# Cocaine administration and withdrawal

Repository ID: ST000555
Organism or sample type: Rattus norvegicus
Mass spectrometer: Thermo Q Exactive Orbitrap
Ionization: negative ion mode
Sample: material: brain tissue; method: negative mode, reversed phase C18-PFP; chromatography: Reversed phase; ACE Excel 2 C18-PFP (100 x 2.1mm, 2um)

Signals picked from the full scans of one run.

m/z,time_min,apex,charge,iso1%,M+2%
291.1,1.66,5.9e3,-,-,-
429.2,1.66,5.7e3,-,-,-
731.9,1.66,5.4e3,-,-,-
316.1,1.67,2.9e4,1,24,-
650.2,1.67,1.4e4,1,34,23
137.0,1.67,1.1e4,-,-,-
164.1,1.68,2.6e4,-,-,-
488.2,1.68,2.2e4,-,-,-
464.1,1.68,1.7e4,1,29,-
274.2,1.68,1.3e4,-,-,-
192.1,1.68,6.6e3,-,-,-
300.2,1.68,6.1e3,-,-,-
210.1,1.69,3.2e4,1,13,-
269.1,1.69,9.9e3,-,-,-
933.4,1.69,3.9e4,1,50,16
475.2,1.69,1.4e4,-,-,-
175.1,1.69,1.2e4,-,-,-
500.2,1.69,1.2e4,1,32,-
745.3,1.69,6.9e3,-,-,-
520.2,1.69,5.7e3,-,-,-
174.1,1.69,5.6e3,-,-,-
250.1,1.70,3.4e4,-,-,-
400.2,1.70,3.2e4,-,-,-
259.1,1.70,2.2e4,-,-,-
266.1,1.70,1.9e4,-,-,-
635.4,1.70,1.2e4,1,44,-
350.2,1.70,8.6e3,1,29,-
227.1,1.71,1.8e4,-,-,-
489.2,1.71,7.0e3,-,-,-
160.0,1.72,3.4e4,1,18,-
229.2,1.72,1.5e4,-,-,-
739.2,1.72,9.4e3,-,-,-
684.0,1.72,6.4e3,1,56,-
331.2,1.73,1.9e4,1,17,11
244.2,1.73,1.1e4,-,-,-
375.2,1.73,7.4e3,-,-,-
553.2,1.73,5.5e3,-,-,-
257.1,1.73,2.5e4,-,-,-
256.2,1.73,2.1e4,-,-,-
281.2,1.73,1.3e4,-,-,-
194.1,1.73,1.0e4,-,-,-
263.1,1.73,8.6e3,-,-,-
499.2,1.73,7.9e3,-,-,-
274.1,1.73,6.7e3,-,-,-
125.0,1.73,6.7e3,-,-,-
477.1,1.73,5.9e3,-,-,-
854.2,1.74,3.8e4,1,44,23
258.2,1.74,3.3e4,-,-,-
447.2,1.74,8.8e3,-,-,-
454.2,1.74,6.2e3,-,-,-
496.0,1.74,5.7e3,-,-,-
400.2,1.75,3.6e4,1,20,-
288.1,1.75,2.4e4,-,-,-
549.3,1.75,7.4e3,-,-,-
383.2,1.76,2.8e4,1,24,10
410.2,1.76,2.0e4,1,34,-
362.2,1.76,1.7e4,-,-,-
363.2,1.76,7.3e3,-,-,-
469.3,1.77,1.0e4,1,31,-
692.1,1.77,1.0e4,1,45,-
546.9,1.77,1.6e4,1,43,-
683.7,1.77,1.1e4,1,53,-
559.1,1.77,7.6e3,-,-,-
558.2,1.77,6.0e3,-,-,-
535.0,1.78,3.6e4,1,28,-
370.3,1.78,2.7e4,1,26,-
208.1,1.78,1.9e4,1,18,-
694.0,1.78,1.4e4,1,42,-
365.1,1.78,1.3e4,-,-,-
557.2,1.78,9.5e3,-,-,-
620.2,1.78,6.6e3,-,-,-
313.1,1.79,2.6e4,-,-,-
352.1,1.79,7.3e3,-,-,-
561.1,1.79,5.9e3,-,-,-
542.0,1.79,5.6e3,-,-,-
220.1,1.79,5.4e3,-,-,-
206.1,1.80,7.7e3,-,-,-
560.0,1.80,7.4e3,-,-,-
436.2,1.80,6.8e3,1,40,-
285.2,1.80,5.7e3,-,-,-
200.2,1.80,1.9e4,-,-,-
661.8,1.80,1.4e4,1,32,-
493.2,1.80,1.3e4,1,23,-
458.2,1.80,1.2e4,1,35,-
202.2,1.81,3.4e4,1,14,-
609.3,1.81,2.5e4,1,37,-
593.4,1.81,1.3e4,1,32,19
684.2,1.81,9.1e3,1,39,-
940.3,1.81,7.5e3,1,58,-
661.2,1.81,6.9e3,-,-,-
551.0,1.81,6.0e3,-,-,-
334.2,1.81,5.9e3,-,-,-
207.1,1.82,3.8e4,-,-,-
900.0,1.82,2.3e4,1,57,-
390.0,1.82,1.5e4,1,35,-
130.1,1.82,1.4e4,-,-,-
971.1,1.82,8.7e3,1,55,-
915.9,1.82,7.5e3,-,-,-
327.2,1.82,7.1e3,-,-,-
638.2,1.82,6.1e3,1,47,-
467.1,1.82,5.5e3,-,-,-
649.2,1.82,5.4e3,-,-,-
281.2,1.83,1.9e4,1,26,-
721.2,1.83,9.7e3,-,-,-
525.7,1.83,2.3e4,-,-,-
428.2,1.83,6.6e3,-,-,-
243.1,1.84,3.2e4,1,19,-
759.9,1.84,2.0e4,1,31,21
153.1,1.84,2.0e4,1,8,-
489.1,1.84,1.3e4,-,-,-
187.1,1.85,8.6e3,-,-,-
444.2,1.85,6.8e3,-,-,-
443.2,1.85,6.0e3,-,-,-
341.1,1.86,8.9e3,-,-,-
597.9,1.86,5.6e3,-,-,-
364.2,1.87,3.6e4,1,20,-
270.0,1.87,1.0e4,1,20,-
368.2,1.87,7.4e3,-,-,-
304.2,1.87,6.0e3,-,-,-
386.2,1.87,5.5e3,-,-,-
355.2,1.87,8.8e3,-,-,-
374.2,1.87,8.7e3,-,-,-
349.2,1.87,7.9e3,-,-,-
175.4,1.87,7.4e3,-,-,-
286.1,1.87,7.1e3,-,-,-
593.1,1.87,5.8e3,-,-,-
617.3,1.87,5.5e3,1,54,-
272.0,1.88,4.0e4,1,17,-
705.1,1.88,1.4e4,1,44,-
704.3,1.88,8.4e3,-,-,-
303.2,1.88,5.5e3,-,-,-
287.2,1.89,5.8e3,-,-,-
499.2,1.90,2.0e4,1,38,-
356.1,1.90,1.7e4,-,-,-
488.1,1.90,1.5e4,-,-,-
530.3,1.90,6.5e3,-,-,-
228.2,1.90,6.5e3,-,-,-
241.1,1.90,1.0e4,-,-,-
894.3,1.90,9.8e3,-,-,-
285.0,1.90,6.9e3,-,-,-
686.4,1.90,6.0e3,-,-,-
332.1,1.91,2.0e4,1,25,19
526.2,1.91,1.7e4,1,32,19
331.1,1.91,1.5e4,-,-,-
337.1,1.91,1.2e4,-,-,-
746.2,1.91,8.3e3,-,-,-
520.3,1.91,5.7e3,-,-,-
596.3,1.92,1.5e4,1,33,-
315.2,1.92,1.5e4,-,-,-
253.2,1.92,1.0e4,-,-,-
523.2,1.92,9.6e3,1,36,-
521.3,1.92,9.3e3,1,39,-
415.2,1.92,5.4e3,-,-,-
215.1,1.93,3.6e4,-,-,-
272.1,1.93,2.5e4,-,-,-
249.1,1.93,2.5e4,1,23,-
715.3,1.93,2.4e4,1,26,-
358.2,1.93,2.1e4,-,-,-
311.1,1.93,2.0e4,1,24,-
540.4,1.93,1.3e4,1,41,-
560.3,1.93,1.2e4,1,44,-
379.2,1.93,1.2e4,-,-,-
542.4,1.93,1.1e4,1,28,-
359.2,1.93,9.5e3,-,-,-
361.2,1.93,9.2e3,-,-,-
385.2,1.93,8.8e3,-,-,-
714.3,1.93,8.3e3,-,-,-
743.3,1.93,7.2e3,-,-,-
592.2,1.93,6.8e3,-,-,-
154.1,1.93,6.7e3,-,-,-
360.1,1.93,6.7e3,-,-,-
231.1,1.93,6.3e3,-,-,-
366.2,1.93,6.0e3,-,-,-
405.2,1.93,6.0e3,-,-,-
316.2,1.93,5.9e3,-,-,-
363.2,1.93,5.8e3,-,-,-
256.2,1.93,5.7e3,-,-,-
187.1,1.94,2.1e4,1,21,-
344.3,1.94,2.0e4,-,-,-
240.1,1.94,1.9e4,-,-,-
364.1,1.94,1.6e4,1,30,-
367.3,1.94,1.5e4,-,-,-
744.2,1.94,1.2e4,-,-,-
298.2,1.94,1.1e4,-,-,-
413.1,1.94,1.0e4,-,-,-
477.3,1.94,9.9e3,-,-,-
170.3,1.94,8.6e3,-,-,-
941.4,1.94,7.3e3,-,-,-
404.2,1.94,6.7e3,-,-,-
309.2,1.94,6.6e3,-,-,-
476.2,1.94,6.5e3,-,-,-
467.2,1.94,6.5e3,-,-,-
299.2,1.94,6.1e3,-,-,-
383.2,1.94,6.0e3,-,-,-
506.3,1.94,5.6e3,-,-,-
406.2,1.94,5.5e3,-,-,-
430.2,1.94,5.4e3,-,-,-
918.1,1.94,9.6e3,1,65,-
314.2,1.94,8.8e3,-,-,-
375.1,1.94,7.9e3,-,-,-
259.0,1.94,6.7e3,-,-,-
301.2,1.94,6.3e3,-,-,-
258.2,1.94,5.8e3,-,-,-
463.3,1.94,5.8e3,-,-,-
371.3,1.94,5.6e3,-,-,-
322.1,1.95,2.0e4,1,31,-
326.1,1.95,7.7e3,1,34,-
636.3,1.95,7.0e3,-,-,-
300.2,1.95,6.4e3,-,-,-
535.2,1.95,6.0e3,-,-,-
563.3,1.95,5.5e3,-,-,-
940.4,1.95,5.5e3,-,-,-
293.2,1.96,3.3e4,1,15,-
308.2,1.96,2.3e4,-,-,-
351.1,1.96,1.3e4,-,-,-
683.1,1.96,1.2e4,1,28,-
691.1,1.96,1.0e4,-,-,-
417.2,1.96,9.2e3,-,-,-
544.2,1.96,5.8e3,-,-,-
712.0,1.96,5.8e3,-,-,-
517.3,1.96,5.8e3,-,-,-
418.1,1.96,5.5e3,-,-,-
355.1,1.96,1.6e4,-,-,-
459.2,1.96,1.2e4,1,48,-
675.3,1.96,1.1e4,1,55,27
536.1,1.96,9.3e3,-,-,-
516.3,1.96,8.6e3,-,-,-
844.4,1.96,5.4e3,-,-,-
402.2,1.97,7.8e3,-,-,-
604.9,1.97,7.3e3,-,-,-
842.3,1.97,6.8e3,1,59,-
574.2,1.97,5.4e3,-,-,-
387.2,1.98,2.1e4,1,26,15
518.2,1.98,5.6e3,-,-,-
178.1,1.99,1.2e4,-,-,-
429.2,1.99,6.0e3,-,-,-
266.0,1.99,2.6e4,-,-,-
361.1,1.99,2.2e4,1,25,-
134.1,1.99,9.9e3,-,-,-
285.1,1.99,5.9e3,-,-,-
268.2,1.99,5.8e3,-,-,-
319.0,2.00,1.6e4,1,22,-
300.2,2.00,1.2e4,-,-,-
283.2,2.00,7.1e3,-,-,-
639.3,2.00,5.5e3,-,-,-
702.3,2.01,6.9e3,-,-,-
186.1,2.01,6.3e3,-,-,-
194.1,2.02,3.5e4,1,16,-
477.2,2.02,1.4e4,-,-,-
267.2,2.02,6.0e3,-,-,-
592.2,2.03,1.9e4,1,33,-
961.9,2.03,7.4e3,1,49,-
637.3,2.03,1.1e4,-,-,-
475.1,2.04,1.0e4,-,-,-
384.1,2.04,5.6e3,-,-,-
590.2,2.04,5.4e3,-,-,-
416.2,2.05,3.5e4,1,21,-
178.1,2.05,8.3e3,-,-,-
810.2,2.05,7.4e3,1,48,-
438.2,2.05,6.7e3,-,-,-
679.5,2.05,6.3e3,-,-,-
175.1,2.06,2.5e4,-,-,-
174.1,2.06,1.6e4,-,-,-
406.3,2.06,1.4e4,1,28,-
311.1,2.06,1.3e4,-,-,-
425.2,2.06,5.7e3,-,-,-
411.2,2.06,3.0e4,1,20,8
930.2,2.06,1.7e4,1,53,17
849.9,2.06,9.4e3,1,63,-
179.1,2.06,8.2e3,-,-,-
622.2,2.06,7.1e3,-,-,-
493.9,2.07,2.3e4,-,-,-
257.4,2.07,2.1e4,-,-,-
540.2,2.07,1.6e4,1,35,-
564.0,2.07,1.1e4,-,-,-
856.0,2.07,6.8e3,-,-,-
776.1,2.08,1.1e4,-,-,-
616.2,2.08,8.8e3,1,30,-
430.1,2.08,5.9e3,1,34,-
138.0,2.08,5.7e3,-,-,-
680.3,2.09,3.7e4,1,34,-
182.0,2.09,2.7e4,-,-,-
549.2,2.09,1.7e4,1,39,-
502.1,2.09,1.4e4,-,-,-
217.1,2.09,8.2e3,-,-,-
785.3,2.10,1.4e4,-,-,-
129.1,2.10,8.1e3,-,-,-
315.2,2.10,6.9e3,-,-,-
395.2,2.10,1.6e4,-,-,-
434.2,2.10,1.1e4,-,-,-
328.1,2.10,8.4e3,-,-,-
488.1,2.10,7.9e3,-,-,-
221.1,2.11,8.4e3,-,-,-
220.1,2.11,6.0e3,-,-,-
181.1,2.12,1.4e4,-,-,-
399.2,2.12,7.9e3,-,-,-
314.1,2.12,7.9e3,-,-,-
691.1,2.12,6.2e3,-,-,-
144.0,2.12,3.8e4,1,16,-
653.1,2.12,3.5e4,1,31,-
260.2,2.12,3.0e4,1,20,9
376.9,2.12,2.1e4,-,-,-
864.1,2.12,1.4e4,1,39,-
537.1,2.12,1.1e4,-,-,-
236.1,2.12,1.1e4,-,-,-
690.7,2.12,8.6e3,-,-,-
652.4,2.12,8.3e3,-,-,-
677.2,2.12,8.1e3,1,56,-
449.0,2.12,6.9e3,-,-,-
551.3,2.13,1.9e4,-,-,-
675.2,2.13,1.8e4,1,30,-
348.1,2.13,7.2e3,-,-,-
424.1,2.13,6.9e3,-,-,-
212.1,2.13,6.4e3,-,-,-
545.0,2.14,1.8e4,-,-,-
845.1,2.14,1.2e4,1,53,-
656.9,2.14,7.7e3,-,-,-
707.3,2.14,5.6e3,-,-,-
735.1,2.15,1.9e4,1,46,-
378.2,2.15,1.4e4,-,-,-
387.2,2.15,1.1e4,-,-,-
995.4,2.15,6.3e3,-,-,-
875.0,2.16,3.9e4,1,48,14
943.9,2.16,2.7e4,-,-,-
598.1,2.16,2.5e4,1,42,-
720.1,2.16,1.2e4,-,-,-
744.9,2.16,1.1e4,-,-,-
737.3,2.16,1.0e4,-,-,-
587.2,2.16,1.0e4,-,-,-
874.4,2.16,8.8e3,-,-,-
773.3,2.16,7.9e3,-,-,-
454.0,2.16,7.9e3,-,-,-
372.3,2.16,7.3e3,-,-,-
672.0,2.16,6.6e3,-,-,-
304.0,2.16,6.5e3,-,-,-
645.1,2.16,6.4e3,-,-,-
342.2,2.16,5.3e3,-,-,-
751.9,2.16,3.1e4,1,41,24
721.4,2.16,2.0e4,-,-,-
796.1,2.16,1.9e4,-,-,-
392.2,2.16,1.6e4,1,23,-
241.2,2.16,1.3e4,-,-,-
952.9,2.16,1.2e4,-,-,-
711.2,2.16,1.0e4,-,-,-
607.3,2.16,9.2e3,-,-,-
386.6,2.16,8.1e3,-,-,-
481.2,2.16,7.5e3,-,-,-
915.3,2.16,6.2e3,-,-,-
920.2,2.16,5.5e3,-,-,-
194.2,2.17,3.4e4,1,17,-
727.0,2.17,3.3e4,1,46,16
253.1,2.17,2.5e4,-,-,-
604.1,2.17,2.1e4,1,43,-
603.3,2.17,1.8e4,-,-,-
797.2,2.17,1.6e4,1,73,-
721.0,2.17,1.3e4,-,-,-
524.1,2.17,1.2e4,1,36,-
315.2,2.17,1.2e4,-,-,-
834.8,2.17,1.1e4,1,41,-
455.3,2.17,1.1e4,-,-,-
660.1,2.17,1.0e4,-,-,-
805.9,2.17,9.3e3,-,-,-
401.3,2.17,9.2e3,-,-,-
309.2,2.17,9.1e3,-,-,-
762.1,2.17,8.9e3,-,-,-
687.1,2.17,7.6e3,-,-,-
248.2,2.17,6.6e3,-,-,-
398.3,2.17,6.2e3,-,-,-
522.3,2.17,6.0e3,-,-,-
993.2,2.17,5.7e3,-,-,-
909.2,2.17,5.6e3,-,-,-
811.9,2.17,5.6e3,-,-,-
914.0,2.17,5.6e3,-,-,-
873.1,2.17,5.6e3,-,-,-
344.3,2.17,5.6e3,-,-,-
859.3,2.18,3.2e4,1,51,-
275.2,2.18,2.6e4,-,-,-
563.3,2.18,2.5e4,-,-,-
254.0,2.18,2.5e4,-,-,-
647.4,2.18,2.0e4,-,-,-
858.4,2.18,1.8e4,-,-,-
588.2,2.18,1.5e4,1,57,-
879.2,2.18,1.4e4,-,-,-
596.3,2.18,1.3e4,-,-,-
663.1,2.18,1.1e4,-,-,-
475.2,2.18,1.1e4,-,-,-
335.2,2.18,1.0e4,-,-,-
636.1,2.18,7.7e3,-,-,-
538.2,2.18,7.6e3,-,-,-
688.3,2.18,7.0e3,1,68,-
485.3,2.18,6.5e3,-,-,-
669.2,2.18,6.3e3,-,-,-
625.8,2.18,3.2e4,1,19,-
473.2,2.18,2.8e4,1,47,-
854.2,2.18,2.1e4,1,49,-
314.2,2.18,1.4e4,-,-,-
231.1,2.18,1.2e4,-,-,-
624.2,2.18,1.2e4,-,-,-
572.0,2.18,1.1e4,-,-,-
379.1,2.18,1.1e4,-,-,-
